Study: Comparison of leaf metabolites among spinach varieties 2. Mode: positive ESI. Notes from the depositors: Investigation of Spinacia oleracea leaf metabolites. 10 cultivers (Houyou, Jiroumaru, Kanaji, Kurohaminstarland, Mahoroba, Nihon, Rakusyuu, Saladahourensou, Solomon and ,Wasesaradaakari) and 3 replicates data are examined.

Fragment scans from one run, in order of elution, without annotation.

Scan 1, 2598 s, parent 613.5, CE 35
335.3	88
337.3	83
489.4	95
503.3	241
521.5	497
529.5	81
539.5	249
543.5	97
557.5	109
595.5	999

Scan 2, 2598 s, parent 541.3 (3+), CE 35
491.6	133
498.0	62
509.9	119
526.0	53
680.3	61
736.7	999
737.5	58

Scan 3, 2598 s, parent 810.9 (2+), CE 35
665.9	61
680.1	415
722.6	130
736.6	999
737.4	81
788.1	167
1065.5	71
1164.5	167
1165.6	88
1221.5	66

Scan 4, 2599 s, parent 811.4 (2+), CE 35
666.3	135
680.4	667
722.8	133
736.5	447
737.1	999
788.2	175
788.9	119
794.1	94
1164.5	125
1165.5	184

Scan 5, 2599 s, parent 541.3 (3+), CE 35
491.4	129
498.0	48
509.9	70
525.9	89
680.2	43
736.7	999
737.4	94

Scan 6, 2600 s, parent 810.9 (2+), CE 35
666.1	154
679.9	350
680.5	237
736.6	999
737.4	141
787.8	136
788.6	148
1065.6	84
1164.5	173
1165.6	108

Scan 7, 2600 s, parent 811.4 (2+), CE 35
666.1	106
680.2	462
723.2	85
736.6	999
737.5	185
787.9	82
788.6	130
801.8	77
1164.5	152
1165.5	119

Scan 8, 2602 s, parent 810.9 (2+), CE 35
666.0	123
679.8	327
680.5	321
722.7	154
736.5	999
737.4	151
787.9	116
788.7	95
1164.6	204
1165.6	89

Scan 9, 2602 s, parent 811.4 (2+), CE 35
666.1	219
680.2	750
681.0	149
722.7	172
736.3	578
737.0	999
788.2	246
793.3	106
1164.5	205
1165.5	179

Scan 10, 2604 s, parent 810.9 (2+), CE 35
666.1	145
680.1	530
722.7	153
736.5	999
737.4	156
788.1	191
793.5	91
1164.6	160
1165.5	138
1221.6	102

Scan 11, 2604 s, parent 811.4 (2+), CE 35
666.2	138
679.8	184
680.5	419
722.8	133
736.7	999
737.6	210
788.6	144
793.8	112
1164.5	110
1165.6	162

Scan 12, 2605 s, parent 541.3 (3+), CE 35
491.5	145
497.8	35
509.8	79
526.0	54
680.2	53
736.8	999
737.5	61

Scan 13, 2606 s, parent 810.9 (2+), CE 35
666.0	198
679.8	505
680.5	386
722.6	173
736.3	999
737.0	773
788.1	260
793.6	131
1164.6	315
1165.6	142

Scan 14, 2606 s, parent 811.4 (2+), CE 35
666.2	151
680.2	498
681.0	170
722.8	150
736.7	999
737.5	325
788.3	153
793.6	121
1164.6	110
1165.6	154

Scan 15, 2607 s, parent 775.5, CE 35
531.4	128
613.6	999
633.7	112
645.4	338
701.9	164
703.4	131
721.7	117
739.2	334
739.8	162
757.5	246

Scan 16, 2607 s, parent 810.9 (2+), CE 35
666.1	119
680.1	517
722.7	139
736.6	999
737.5	96
788.2	191
1065.5	85
1164.6	176
1165.5	98
1221.6	71

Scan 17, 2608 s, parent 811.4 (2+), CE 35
666.5	111
680.1	512
681.0	139
722.8	100
736.7	999
737.5	320
788.3	189
1164.6	165
1165.5	152
1222.6	77

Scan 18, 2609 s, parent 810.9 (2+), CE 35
666.0	153
680.1	470
722.6	128
736.6	999
737.5	90
788.1	220
793.7	65
1164.5	174
1165.6	95
1221.5	78

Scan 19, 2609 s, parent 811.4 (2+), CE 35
666.2	118
680.3	589
722.8	163
736.8	999
737.5	336
788.5	241
794.1	78
1164.6	133
1165.6	195
1222.6	84

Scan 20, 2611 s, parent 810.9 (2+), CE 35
666.1	148
680.1	515
722.6	142
736.6	999
737.5	96
788.1	187
793.6	71
1164.6	161
1165.6	91
1221.6	58

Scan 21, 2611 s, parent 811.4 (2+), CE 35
666.5	96
679.8	190
680.5	291
722.8	98
736.6	999
737.5	216
788.2	170
793.7	77
1164.5	125
1165.5	119

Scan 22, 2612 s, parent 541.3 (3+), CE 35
491.6	108
509.9	80
525.8	78
680.2	40
736.8	999
737.5	113

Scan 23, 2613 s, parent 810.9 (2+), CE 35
666.1	121
679.8	298
680.4	223
722.7	127
736.6	999
737.5	106
787.9	133
788.6	122
1164.5	187
1165.5	119

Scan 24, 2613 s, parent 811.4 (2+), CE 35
666.5	75
679.8	298
680.6	304
723.2	94
736.6	999
737.6	220
788.2	202
801.9	101
1164.6	150
1165.6	115

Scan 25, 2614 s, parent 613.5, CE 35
335.3	95
337.3	132
489.4	100
503.5	233
521.6	529
529.5	74
539.5	294
557.4	98
577.5	100
595.4	999

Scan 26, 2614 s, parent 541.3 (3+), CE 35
491.6	116
498.1	41
510.0	92
525.9	63
680.3	54
736.7	999
737.4	117

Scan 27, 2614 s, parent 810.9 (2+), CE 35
666.0	144
680.1	504
722.7	141
736.6	999
737.5	96
788.1	242
1065.5	96
1164.5	195
1165.5	109
1221.7	94

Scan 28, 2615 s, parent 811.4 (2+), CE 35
666.1	94
679.8	157
680.5	354
723.0	106
736.7	999
737.5	195
788.3	197
1066.5	63
1164.5	106
1165.5	155

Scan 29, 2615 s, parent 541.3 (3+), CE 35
491.6	126
497.9	49
509.8	66
526.1	64
680.2	53
736.7	999
737.4	53

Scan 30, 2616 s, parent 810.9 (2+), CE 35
666.1	259
680.1	763
722.6	238
736.4	999
737.0	891
788.1	342
793.3	196
1164.6	312
1165.6	218
1221.7	134

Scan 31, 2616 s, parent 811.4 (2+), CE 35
666.4	129
680.2	391
681.0	102
723.0	163
736.7	999
737.5	290
788.3	167
1066.5	91
1164.7	114
1165.6	129

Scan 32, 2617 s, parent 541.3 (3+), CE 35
491.4	131
498.1	56
510.0	71
525.7	67
680.3	51
736.7	999

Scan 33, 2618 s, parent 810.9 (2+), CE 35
666.0	199
680.1	782
722.6	162
736.3	999
737.0	903
788.2	340
1065.5	148
1164.6	245
1165.6	157
1221.6	133

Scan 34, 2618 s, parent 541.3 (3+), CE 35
491.6	133
509.9	88
525.4	30
526.1	67
680.3	36
736.8	999
737.4	113

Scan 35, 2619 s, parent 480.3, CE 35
339.3	669
419.1	75
462.2	999

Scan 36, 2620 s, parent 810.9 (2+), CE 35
666.1	145
680.1	560
722.7	139
736.6	999
737.5	87
788.2	181
793.6	79
1065.5	87
1164.5	191
1165.6	97

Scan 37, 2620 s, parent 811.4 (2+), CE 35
666.2	130
680.2	481
681.0	128
722.8	128
736.7	999
737.5	252
788.6	131
793.3	80
1164.5	166
1165.6	114

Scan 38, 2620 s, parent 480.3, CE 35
339.3	624
419.2	64
462.2	999

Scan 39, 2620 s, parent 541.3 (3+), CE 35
491.6	105
510.0	84
526.1	54
680.5	37
736.9	999

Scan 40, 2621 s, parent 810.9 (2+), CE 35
666.1	100
680.0	569
680.9	120
722.4	104
736.6	999
737.4	166
788.1	190
793.2	105
1164.5	201
1165.6	102

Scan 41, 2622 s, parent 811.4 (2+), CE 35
666.1	135
680.2	667
681.0	153
722.7	183
736.3	580
737.0	999
788.2	218
801.7	100
1164.5	177
1165.6	167

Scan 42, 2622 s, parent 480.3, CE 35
339.3	712
419.1	71
462.2	999

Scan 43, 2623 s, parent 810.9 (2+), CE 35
666.0	212
679.8	565
680.5	441
722.6	180
736.4	999
737.1	759
788.1	323
1065.5	130
1164.6	320
1165.6	132

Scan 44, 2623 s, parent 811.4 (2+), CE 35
666.4	85
680.3	499
681.1	122
723.0	183
736.8	999
737.5	240
788.6	199
1066.5	73
1164.6	128
1165.6	132

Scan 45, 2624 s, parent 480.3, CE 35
339.3	687
419.2	58
462.2	999

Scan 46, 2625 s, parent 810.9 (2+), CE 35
665.8	80
680.1	487
681.0	82
722.5	116
736.6	999
737.6	126
788.2	215
1164.6	190
1165.6	96
1221.6	73

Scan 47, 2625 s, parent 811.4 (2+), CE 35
666.6	152
680.2	441
681.0	135
722.8	147
736.7	999
737.5	328
788.2	227
793.6	105
1164.6	173
1165.6	185

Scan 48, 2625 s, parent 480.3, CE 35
339.4	664
419.2	55
462.3	999

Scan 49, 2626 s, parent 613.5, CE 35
335.3	113
337.4	100
475.4	86
489.4	101
503.4	251
521.4	546
539.4	260
543.5	120
557.4	91
595.5	999

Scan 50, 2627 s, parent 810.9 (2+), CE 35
665.8	122
666.5	131
680.1	931
722.7	268
736.3	999
737.0	944
788.1	279
1164.6	319
1165.6	178
1221.6	140

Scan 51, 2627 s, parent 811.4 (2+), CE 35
666.1	132
679.8	209
680.5	444
722.8	111
736.7	999
737.5	298
788.6	203
793.7	91
1164.6	119
1165.6	127

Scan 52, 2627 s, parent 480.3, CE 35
339.3	721
419.3	60
462.1	999

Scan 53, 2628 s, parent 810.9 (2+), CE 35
666.0	196
680.1	925
722.8	239
736.3	999
737.0	905
787.9	207
788.6	207
1065.5	131
1164.6	338
1165.6	162

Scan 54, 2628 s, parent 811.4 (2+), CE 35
665.9	106
666.6	144
680.1	719
722.7	218
736.4	847
737.1	999
788.1	290
1065.6	100
1164.6	219
1165.6	143

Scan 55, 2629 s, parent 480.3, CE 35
339.4	736
419.3	77
462.2	999

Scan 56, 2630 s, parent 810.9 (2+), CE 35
666.0	86
679.8	314
680.5	309
722.6	116
736.6	999
737.4	128
788.2	189
1065.5	105
1164.6	199
1165.5	94

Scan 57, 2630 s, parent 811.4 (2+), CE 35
666.3	106
680.0	215
680.6	435
722.8	108
736.8	999
737.6	272
788.6	191
1066.6	69
1164.5	95
1165.5	175

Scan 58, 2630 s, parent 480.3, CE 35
339.4	729
419.2	67
462.1	999

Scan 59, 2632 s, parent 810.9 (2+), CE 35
666.1	200
679.8	480
680.5	361
722.7	214
736.4	999
737.1	678
787.9	128
788.6	134
793.2	130
1164.5	284

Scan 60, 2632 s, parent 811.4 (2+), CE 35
666.1	103
680.2	469
681.0	149
722.8	130
736.7	999
737.5	315
788.2	164
793.6	106
1164.5	125
1165.5	131
